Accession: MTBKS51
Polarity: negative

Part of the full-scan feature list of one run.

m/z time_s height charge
101.023 132 1.0e1 -
439.032 132 7.1e0 -
206.977 132 7.1e0 -
113.021 132 6.5e0 -
161.895 132 4.1e0 -
396.023 132 1.7e1 -
1232.890 133 5.1e0 -
145.930 133 5.1e0 -
162.981 133 7.1e0 -
113.026 134 7.1e0 -
500.138 134 3.5e1 -
173.870 134 5.1e0 -
415.002 135 1.3e1 -
134.868 135 8.4e0 -
409.020 135 1.2e1 -
462.959 135 9.1e0 -
404.027 135 5.1e0 -
132.873 136 5.1e0 -
540.049 136 4.1e0 -
413.994 137 3.4e1 -
497.957 137 4.1e0 -
309.117 138 2.6e1 -
643.118 138 2.6e1 -
325.110 139 2.1e1 -
152.897 139 2.0e1 -
727.044 139 1.0e1 -
147.067 139 3.5e1 -
559.104 139 3.0e0 -
103.919 140 1.5e1 -
611.141 141 1.8e1 -
183.022 141 1.6e1 -
174.877 141 5.1e0 -
941.299 141 4.1e0 -
113.024 142 5.8e0 -
116.927 143 2.2e1 -
146.939 143 1.1e1 -
206.976 143 1.1e1 -
102.953 144 9.1e0 -
179.042 146 2.3e1 -
611.156 146 2.3e1 -
